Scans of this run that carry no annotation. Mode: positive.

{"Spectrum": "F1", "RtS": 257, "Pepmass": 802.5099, "m_z": [802.507,784.582,784.554,327.194,785.503,59.063,184.073,670.519,742.305,217.019], "ab": [100,11,5,4,4,4,4,3,3,3]}

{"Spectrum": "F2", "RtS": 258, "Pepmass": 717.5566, "m_z": [717.558,184.072,463.331,700.372,699.540,566.300,432.232,564.285,119.084,445.322], "ab": [100,35,25,24,8,7,3,3,3,3]}

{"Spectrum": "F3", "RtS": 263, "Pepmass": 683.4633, "m_z": [683.460,666.346,642.280,532.276,442.195,237.164,133.065,119.087,412.182,307.115], "ab": [100,86,22,16,13,11,11,9,9,8]}

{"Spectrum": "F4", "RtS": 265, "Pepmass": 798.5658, "m_z": [798.559,780.550,184.073,739.480,615.498], "ab": [100,100,26,3,2]}

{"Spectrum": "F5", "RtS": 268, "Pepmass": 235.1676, "m_z": [235.165,179.108,193.020,217.024,98.980,217.015,57.070,193.098,132.960,128.958], "ab": [100,20,11,9,6,6,6,5,4,4]}

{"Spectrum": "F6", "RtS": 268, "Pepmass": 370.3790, "m_z": [59.063,370.385,353.343,312.323,335.330,237.084,227.125,312.346], "ab": [100,48,31,17,8,5,5,3]}

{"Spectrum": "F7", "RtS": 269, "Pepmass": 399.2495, "m_z": [399.248,338.967,299.162,256.962,199.071,356.995,274.974,59.063,214.952,356.974], "ab": [100,51,42,31,18,11,11,11,8,7]}

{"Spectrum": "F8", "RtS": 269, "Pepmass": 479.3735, "m_z": [479.370,372.103,282.060,314.986,419.346,356.068,419.226,298.079,356.085,371.106], "ab": [100,24,19,15,13,13,13,12,10,10]}

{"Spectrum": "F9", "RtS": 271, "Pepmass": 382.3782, "m_z": [59.062,382.381,280.930,149.020,365.321,365.333,365.349,322.003,261.966,259.996], "ab": [100,87,12,11,7,6,6,6,5,5]}

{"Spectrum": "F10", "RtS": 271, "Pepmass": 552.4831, "m_z": [552.476,535.453,455.138,203.106,535.475,133.087,165.090,353.203,214.175,508.422], "ab": [100,52,37,27,26,20,18,18,15,13]}

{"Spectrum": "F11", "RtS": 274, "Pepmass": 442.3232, "m_z": [360.327,104.992,425.268,407.263,442.319,105.008], "ab": [100,14,7,5,4,3]}

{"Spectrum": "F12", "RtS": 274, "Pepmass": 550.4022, "m_z": [165.091,429.369,533.445,515.445,357.053,195.031,205.121], "ab": [100,83,10,7,6,6,3]}

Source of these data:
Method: positive ion mode
Run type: pooled QC
Study: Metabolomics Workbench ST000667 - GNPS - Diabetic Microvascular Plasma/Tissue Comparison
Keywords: Metabolomics Workbench, ST000667, MS analysis
